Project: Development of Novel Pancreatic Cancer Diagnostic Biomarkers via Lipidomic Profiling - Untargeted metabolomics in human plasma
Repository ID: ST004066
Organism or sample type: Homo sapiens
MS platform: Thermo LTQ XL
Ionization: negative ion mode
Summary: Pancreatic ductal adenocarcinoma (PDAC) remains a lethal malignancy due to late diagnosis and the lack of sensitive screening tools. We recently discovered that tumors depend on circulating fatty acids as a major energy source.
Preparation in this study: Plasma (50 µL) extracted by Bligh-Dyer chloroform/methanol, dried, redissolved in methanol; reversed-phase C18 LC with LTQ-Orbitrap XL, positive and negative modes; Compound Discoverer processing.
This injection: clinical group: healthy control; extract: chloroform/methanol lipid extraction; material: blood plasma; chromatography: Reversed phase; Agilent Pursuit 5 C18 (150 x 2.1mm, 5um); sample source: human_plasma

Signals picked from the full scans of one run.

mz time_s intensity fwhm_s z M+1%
257.211 255 8.8e4 39 - -
311.258 255 7.3e4 15 - -
339.289 256 7.1e4 15 - -
271.227 257 9.3e5 4 1 18
277.216 259 8.4e4 3 - -
314.277 260 6.2e4 8 - -
524.334 261 1.1e5 4 - -
436.282 261 1.1e5 3 - -
243.196 261 8.1e4 23 - -
353.305 261 6.8e4 10 - -
215.165 261 6.5e4 11 - -
465.339 264 1.1e5 8 - -
495.313 264 9.5e4 4 - -
554.344 264 8.7e4 4 - -
102.957 265 6.7e4 8 - -
180.973 266 8.4e4 10 - -
327.232 268 1.5e6 4 1 25
363.208 268 6.7e5 3 1 24
395.219 268 1.1e5 3 - -
283.242 268 8.8e4 2 - -
659.547 271 1.5e5 7 - -
479.355 271 1.2e5 8 - -
303.232 271 4.6e5 5 1 21
509.329 271 9.6e4 3 - -
349.261 273 4.5e5 3 - -
112.985 273 4.2e5 21 - -
180.973 273 8.6e4 3 - -
359.290 274 1.2e5 2 - -
279.232 275 9.7e5 3 1 19
341.305 275 4.2e5 12 1 21
327.289 275 4.1e5 24 1 19
313.273 275 3.7e5 26 - -
299.258 275 3.1e5 5 - -
445.331 275 1.1e5 5 - -
339.289 275 1.1e5 11 - -
367.320 275 8.9e4 3 - -
325.273 275 9.5e4 26 - -
480.308 277 4.1e5 5 1 26
568.359 277 1.4e6 5 1 28
329.248 277 1.1e5 3 - -
558.332 277 7.5e4 3 - -
250.144 278 8.0e4 5 - -
465.302 280 7.5e5 7 1 27
173.118 280 1.5e5 11 - -
229.180 280 9.3e4 11 - -
201.149 280 8.7e4 9 - -
215.165 280 6.9e4 8 - -
243.195 281 7.6e4 6 - -
313.269 283 1.4e5 2 - -
187.097 283 7.7e4 7 - -
329.248 284 1.0e5 3 - -
299.258 286 3.3e5 6 - -
479.318 286 1.4e5 6 - -
391.297 288 6.4e4 2 - -
464.313 288 8.0e4 3 - -
355.320 290 4.1e5 14 1 23
255.232 290 3.4e5 3 - -
353.305 290 1.4e5 10 - -
367.321 290 1.1e5 13 - -
381.336 290 1.1e5 12 - -
342.309 290 8.7e4 8 - -
112.985 290 7.0e5 13 - -
369.336 290 3.0e5 13 - -
313.274 290 1.9e5 12 - -
180.973 290 1.7e5 13 - -
248.960 290 1.2e5 12 - -
325.274 290 1.0e5 5 - -
281.248 294 7.3e5 4 1 19
317.224 294 1.9e5 5 - -
493.334 295 1.7e5 8 - -
383.351 295 1.8e5 20 - -
397.367 296 1.1e5 9 - -
334.251 296 1.7e5 3 - -
393.276 298 2.3e5 5 - -
271.227 298 7.5e4 27 - -
229.180 299 8.5e4 8 - -
257.211 299 8.1e4 22 - -
187.097 299 7.9e4 4 - -
201.149 299 7.6e4 20 - -
173.118 301 1.1e5 8 - -
102.957 301 7.4e4 10 - -
377.293 303 6.9e5 5 1 19
387.321 303 1.1e5 4 - -
404.312 304 9.3e4 4 - -
564.342 304 3.0e5 5 1 32
346.176 304 3.0e5 4 - -
215.128 306 4.8e4 5 - -
187.102 307 8.2e4 14 - -
243.172 308 6.4e4 14 - -
377.281 308 5.4e4 10 - -
857.515 310 5.0e4 4 - -
250.144 312 5.3e4 11 - -
833.515 313 5.8e4 4 - -
229.167 313 5.6e4 10 - -
201.113 313 4.4e4 14 - -
283.263 323 1.4e5 5 - -
397.367 323 1.3e5 10 - -
319.240 323 1.1e5 4 - -
411.383 323 1.1e5 10 - -
341.305 323 9.6e4 18 - -
370.277 323 5.6e4 4 - -
381.336 323 5.4e4 5 - -
180.973 323 7.1e4 11 - -
372.302 324 7.5e4 2 - -
313.274 325 6.0e4 34 - -
243.171 326 8.8e4 4 - -
215.128 326 7.0e4 12 - -
165.019 326 6.6e4 51 - -
229.171 326 5.9e4 10 - -
229.144 326 5.6e4 17 - -
187.097 327 1.1e5 4 - -
173.111 329 6.5e4 4 - -
173.082 329 5.8e4 6 - -
391.297 331 8.2e4 17 - -
271.227 331 4.8e4 30 - -
405.313 331 1.4e5 8 - -
419.328 331 1.0e5 30 - -
433.344 331 9.3e4 27 - -
139.007 331 9.0e4 54 - -
461.375 331 5.9e4 6 - -
377.281 331 4.7e4 3 - -
447.359 333 7.9e4 29 - -
885.545 334 1.4e5 10 1 50
861.546 337 6.8e4 10 - -
187.126 337 5.7e4 4 - -
215.153 337 4.0e4 6 - -
173.109 338 7.5e4 4 - -
229.144 341 4.0e4 4 - -
173.082 345 4.3e4 4 - -
173.118 347 7.6e4 22 - -
201.149 349 4.9e4 12 - -
117.019 349 3.9e4 9 - -
271.201 349 3.8e4 15 - -
187.102 351 8.3e4 33 - -
243.160 351 6.8e4 5 - -
355.320 351 6.0e4 11 - -
229.180 351 5.9e4 19 - -
215.136 351 5.7e4 34 - -
229.151 351 5.3e4 15 - -
381.336 352 4.6e4 4 - -
243.164 353 6.9e4 14 - -
201.113 353 5.1e4 10 - -
201.142 353 4.6e4 10 - -
145.050 354 3.3e4 12 - -
180.973 360 5.1e4 20 - -
102.957 360 3.6e4 10 - -
719.583 360 4.7e4 4 - -
327.289 362 3.7e4 45 - -
215.165 363 5.3e4 34 - -
285.242 364 5.3e4 39 - -
173.082 364 4.9e4 12 - -
229.175 365 7.5e4 17 - -
243.196 365 6.3e4 5 - -
243.167 365 6.2e4 5 - -
201.113 365 4.2e4 23 - -
341.305 365 3.8e4 33 - -
425.398 365 3.6e4 29 - -
719.531 367 8.6e4 6 - -
201.149 369 6.0e4 4 - -
201.122 369 3.3e4 4 - -
187.133 369 6.7e4 35 - -
201.144 369 6.4e4 14 - -
643.553 369 6.0e4 5 - -
271.227 369 4.8e4 27 - -
293.175 369 3.5e4 38 - -
745.547 374 1.2e5 6 1 43
201.145 381 6.4e4 4 - -
187.103 381 4.6e4 11 - -
102.957 381 2.9e4 15 - -
257.211 381 5.9e4 16 - -
215.160 382 5.7e4 23 - -
212.978 382 2.4e4 50 - -
397.367 383 3.2e4 8 - -
733.546 388 2.9e4 4 - -
131.071 389 2.6e4 18 - -
173.118 391 1.4e5 39 - -
187.133 391 8.2e4 28 - -
145.087 391 5.3e4 38 - -
159.102 391 5.1e4 43 - -
187.097 391 4.4e4 15 - -
138.019 393 3.4e4 33 - -
824.540 396 6.3e4 8 1 55
250.144 403 1.1e5 22 - -
826.556 403 3.6e4 6 1 49
800.541 403 2.8e4 6 - -
737.533 406 9.9e3 5 - -
747.562 407 2.2e5 8 1 48
850.556 415 8.0e4 7 1 48
762.504 416 2.2e4 5 - -
776.541 419 2.6e4 7 - -
313.274 419 9.8e3 8 - -
826.556 422 8.9e4 8 1 51
852.572 428 9.4e3 7 - -
802.556 432 1.2e5 13 1 45
251.147 438 1.7e4 35 - -
187.133 441 3.1e4 8 - -
201.149 441 2.9e4 12 - -
215.164 441 2.2e4 11 - -
243.191 442 2.5e4 9 - -
138.019 442 2.2e4 7 - -
271.227 442 2.2e4 11 - -
243.159 442 1.5e4 6 - -
131.071 442 1.4e4 10 - -
293.174 442 1.2e4 3 - -
852.572 445 2.0e4 4 - -
722.509 450 1.1e5 6 1 49
764.520 450 3.4e4 4 - -
313.274 451 3.1e4 12 - -
409.403 452 5.3e4 9 - -
423.419 452 5.1e4 9 - -
271.227 452 3.6e4 7 - -
257.211 452 3.4e4 4 - -
367.357 452 2.5e4 6 - -
369.336 452 2.3e4 9 - -
453.429 452 2.6e4 7 - -
748.525 453 2.4e5 7 1 48
381.372 453 6.8e4 9 - -
395.388 453 6.2e4 10 - -
828.572 453 5.3e4 20 1 46
437.434 453 3.8e4 9 - -
327.289 453 3.7e4 12 - -
439.413 453 2.8e4 7 - -
451.450 453 2.6e4 6 - -
383.351 453 2.5e4 7 - -
112.985 455 6.9e5 7 - -
243.185 455 3.1e4 6 - -
285.242 455 3.5e4 16 - -
299.258 456 3.8e4 12 - -
257.199 456 3.7e4 5 - -
341.305 456 3.3e4 12 - -
243.195 456 3.2e4 12 - -
698.510 456 7.0e4 4 1 45
355.320 456 3.1e4 11 - -
187.097 456 3.1e4 18 - -
243.166 457 3.9e4 5 - -
180.972 457 2.3e4 6 - -
187.133 461 4.2e4 9 - -
201.149 461 3.7e4 10 - -
229.180 461 3.4e4 23 - -
215.164 461 2.7e4 10 - -
131.071 461 1.5e4 10 - -
775.593 464 4.5e4 6 1 44
138.019 464 2.3e4 8 - -
778.556 468 1.9e4 6 - -
878.588 469 2.2e4 7 1 50
804.573 475 1.1e5 11 1 43
854.588 482 5.5e4 10 1 53
251.147 484 1.9e4 41 - -
239.066 484 1.6e4 34 - -
131.071 487 1.1e4 5 - -
313.273 487 1.1e4 9 - -
250.144 488 1.3e5 73 - -
830.587 495 1.0e5 16 1 47
742.535 495 9.7e3 5 - -
187.133 506 6.6e4 15 - -
341.305 506 1.8e4 15 - -
215.160 507 3.9e4 22 - -
180.972 507 1.9e4 6 - -
173.092 507 1.9e4 8 - -
750.541 511 2.4e4 8 - -
856.603 516 4.4e4 13 1 51
239.066 516 1.7e4 13 - -
251.147 519 1.5e4 9 - -
243.159 526 2.0e4 7 - -
173.118 530 1.2e5 31 - -
215.160 530 5.0e4 11 - -
145.087 530 4.8e4 33 - -
243.191 530 4.7e4 32 - -
257.211 530 4.7e4 32 - -
159.102 530 4.4e4 49 - -
187.097 530 3.8e4 27 - -
180.973 530 3.7e4 24 - -
138.019 530 3.0e4 133 - -
293.175 530 2.4e4 49 - -
341.305 530 2.3e4 13 - -
187.133 531 7.2e4 32 - -
102.957 531 2.9e4 22 - -
327.289 531 2.3e4 48 - -
803.625 538 3.1e4 9 - -
91.004 547 1.6e4 12 - -
251.147 551 1.5e4 15 - -
832.603 551 4.0e4 15 1 51
239.066 551 1.6e4 20 - -
829.639 551 1.5e4 11 - -
855.655 557 3.1e4 13 1 65
131.071 564 2.8e4 18 - -
187.133 571 7.1e4 74 - -
229.180 571 6.4e4 70 - -
139.007 571 2.2e4 14 - -
157.011 571 2.0e4 19 - -
201.149 571 6.6e4 70 - -
243.191 571 5.3e4 70 - -
215.164 571 5.1e4 17 - -
327.289 571 2.6e4 54 - -
174.956 578 2.0e4 10 - -
131.071 580 2.0e4 9 - -
243.159 597 2.5e4 36 - -
201.113 597 2.3e4 12 - -
285.242 598 3.8e4 71 - -
215.160 601 5.1e4 49 - -
293.175 601 2.7e4 69 - -
187.097 605 3.9e4 70 - -
201.113 609 2.2e4 4 - -
129.976 615 4.5e4 40 - -
174.956 615 2.8e4 32 - -
139.007 615 2.2e4 18 - -
248.960 619 4.5e4 59 - -
180.972 619 6.4e4 64 - -
102.957 619 5.4e4 62 - -
327.289 619 2.2e4 10 - -
243.159 625 1.9e4 4 - -
857.671 632 4.4e4 14 1 61
831.656 632 3.6e4 13 1 49
168.989 633 2.0e4 14 - -
131.071 646 1.9e4 24 - -
159.102 646 3.4e4 34 - -
243.191 647 4.3e4 17 - -
293.175 647 2.7e4 22 - -
243.159 649 2.4e4 8 - -
327.289 649 2.3e4 24 - -
341.305 649 1.9e4 12 - -
215.160 650 4.5e4 16 - -
243.196 658 3.5e4 7 - -
666.601 659 3.2e4 10 - -
656.573 661 2.7e4 11 - -
692.616 661 2.3e4 8 - -
682.587 664 2.4e4 10 - -
683.591 665 1.9e4 7 - -
187.130 673 5.2e4 10 - -
187.133 675 5.8e4 20 - -
215.164 675 4.1e4 17 - -
327.289 675 2.2e4 17 - -
139.007 675 2.5e4 28 - -
238.931 675 2.2e4 18 - -
159.077 678 2.9e4 5 - -
158.978 678 2.7e4 8 - -
682.589 684 2.4e4 5 - -
243.191 691 5.1e4 51 - -
327.289 691 2.4e4 27 - -
187.130 692 6.0e4 9 - -
187.097 692 3.8e4 38 - -
243.159 692 2.8e4 20 - -
293.175 692 2.7e4 39 - -
201.113 695 2.3e4 8 - -
215.160 699 4.2e4 26 - -
201.113 702 2.0e4 7 - -
187.103 702 3.7e4 14 - -
159.102 712 2.9e4 11 - -
670.589 723 3.8e4 11 - -
158.998 726 3.2e4 11 - -
159.064 735 2.7e4 5 - -
104.954 735 2.6e4 43 - -
248.960 739 6.5e4 54 - -
238.931 739 3.1e4 42 - -
139.007 740 3.2e4 58 - -
327.289 740 2.5e4 5 - -
187.108 746 2.6e4 30 - -
129.976 746 6.8e4 54 - -
187.133 746 5.9e4 53 - -
212.979 746 2.4e4 40 - -
158.999 751 3.1e4 5 - -
285.242 759 4.1e4 158 - -
293.175 759 2.7e4 50 - -
159.102 760 3.5e4 16 - -
159.018 760 2.9e4 5 - -
327.290 760 2.7e4 31 - -
243.191 763 4.9e4 33 - -
257.211 763 4.9e4 158 - -
187.097 763 3.5e4 35 - -
313.274 763 3.1e4 152 - -
243.160 763 2.5e4 21 - -
187.133 764 6.1e4 33 - -
299.258 766 3.7e4 157 - -
341.305 766 2.2e4 9 - -
271.227 767 4.2e4 156 - -
159.102 776 3.3e4 13 - -
187.124 790 3.7e4 6 - -
684.604 792 1.1e5 16 1 43
694.632 792 5.2e4 15 - -
711.622 792 2.8e4 9 - -
158.978 805 3.5e4 15 - -
159.062 805 2.7e4 11 - -
170.944 805 2.5e4 30 - -
158.998 811 3.9e4 5 - -
243.196 814 5.1e4 160 - -
138.019 814 2.7e4 91 - -
158.978 815 4.0e4 33 - -
187.108 832 2.1e4 5 - -
170.944 839 2.4e4 14 - -
187.133 858 5.7e4 66 - -
158.978 870 3.6e4 10 - -
159.062 870 2.7e4 10 - -
316.946 870 2.3e4 5 - -
327.289 885 2.0e4 5 - -
299.258 889 3.8e4 144 - -
313.274 889 3.2e4 138 - -
215.165 889 4.3e4 172 - -
159.013 896 3.8e4 14 - -
187.134 897 5.3e4 54 - -
138.019 897 2.8e4 57 - -
